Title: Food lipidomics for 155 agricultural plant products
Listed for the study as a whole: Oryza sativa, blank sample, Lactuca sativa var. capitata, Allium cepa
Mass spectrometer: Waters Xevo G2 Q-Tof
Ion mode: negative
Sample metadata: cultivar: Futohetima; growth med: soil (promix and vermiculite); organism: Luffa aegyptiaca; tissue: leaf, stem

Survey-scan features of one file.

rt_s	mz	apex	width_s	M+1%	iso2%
734	324.7193	2.3e2	2	-	-
734	142.8768	3.0e2	3	-	-
734	106.0440	2.8e2	2	-	-
734	144.8824	4.1e2	2	-	-
735	670.4641	3.9e2	3	-	-
735	732.4350	3.0e2	1	-	-
735	106.0397	2.2e2	2	-	-
735	672.4752	2.6e2	5	-	-
736	432.6359	2.6e2	1	-	-
736	195.8105	5.4e2	4	-	-
736	670.4473	4.2e2	2	-	-
736	199.8057	3.6e2	7	-	-
736	182.8357	2.3e2	1	-	-
736	697.4816	3.1e2	2	-	-
736	939.5508	2.1e2	1	-	-
737	693.4541	5.8e2	3	-	-
737	691.4331	4.8e2	2	53	-
737	757.4464	2.5e2	1	-	-
737	123.0566	3.9e2	1	-	-
737	139.0070	2.0e2	2	-	-
737	322.7176	3.8e2	2	-	-
737	670.4521	3.8e2	2	-	-
738	322.7210	3.1e2	1	-	-
739	691.4444	3.9e2	6	-	-
739	197.8099	5.1e2	7	-	-
739	694.4555	3.6e2	2	-	-
739	107.0266	2.7e2	2	-	-
740	320.7188	3.6e2	1	-	-
740	322.7144	4.9e2	2	-	-
740	120.0576	3.4e2	3	-	-
740	106.0417	2.2e2	3	-	-
740	299.2055	6.3e2	1	-	-
740	156.9825	2.8e2	2	-	-
740	107.0217	2.0e2	2	-	-
741	137.0301	2.0e2	2	-	-
741	670.4604	3.9e2	5	-	-
741	123.0561	2.2e2	3	-	-
741	199.8029	2.1e2	4	-	-
741	134.8944	2.0e2	1	-	-
741	199.8091	4.9e2	1	-	-
741	756.4531	3.2e2	4	-	-
742	219.8416	4.8e2	2	-	-
742	693.4536	4.6e2	5	-	-
742	299.1994	4.5e2	2	-	-
742	324.7169	3.0e2	5	-	-
742	187.9460	2.1e2	2	-	-
742	195.8114	4.6e2	3	-	-
742	221.8377	2.3e2	2	-	-
742	288.7548	2.1e2	1	-	-
743	142.8802	3.2e2	1	-	-
744	146.9650	4.9e2	1	-	-
744	137.0336	3.6e2	2	-	-
744	732.4458	2.5e2	2	-	-
744	694.4637	2.1e2	2	-	-
744	123.0545	2.1e2	2	-	-
744	671.4621	4.8e2	2	-	-
744	320.7184	4.2e2	3	-	-
744	693.4461	3.9e2	3	-	-
744	697.4834	2.6e2	3	-	-
744	219.8478	4.9e2	3	-	-
744	257.8227	3.6e2	2	-	-
744	201.9574	2.6e2	1	-	-
745	672.4602	5.2e2	2	-	-
745	195.8148	4.6e2	3	-	-
745	671.4732	4.6e2	1	-	-
745	938.5418	2.3e2	4	-	-
745	221.8456	2.6e2	1	-	-
746	299.2052	4.6e2	3	-	-
746	159.9753	4.1e2	1	-	-
746	134.0398	3.0e2	3	-	-
746	195.8096	5.1e2	4	-	-
747	671.4635	6.9e2	5	-	-
747	130.0437	2.4e2	2	-	-
747	693.4544	4.9e2	2	-	-
747	180.8382	7.0e2	2	-	-
747	691.4449	4.2e2	1	-	-
747	937.5431	2.1e2	3	-	-
747	121.0427	2.1e2	2	-	-
748	695.4697	4.7e2	7	-	-
748	754.4312	2.2e2	4	-	-
748	938.5426	2.1e2	2	64	-
748	199.8051	2.9e2	5	-	-
748	692.4391	2.9e2	3	-	-
749	219.8405	3.1e2	2	-	-
749	134.0363	3.8e2	2	-	-
749	697.4752	3.5e2	4	-	-
749	136.0501	3.4e2	3	-	-
750	691.4302	4.0e2	3	-	-
750	219.8480	3.9e2	3	-	-
750	320.7123	3.3e2	2	-	-
750	148.0511	2.5e2	4	-	-
750	181.9362	2.7e2	2	-	-
750	130.0458	2.4e2	2	-	-
750	134.8930	2.0e2	2	-	-
751	144.8810	5.5e2	3	-	-
751	693.4534	7.6e2	2	24	-
751	182.8369	2.2e2	5	-	-
751	187.9456	2.0e2	3	-	-
751	122.0379	3.0e2	2	-	-
751	938.5626	2.6e2	3	-	-
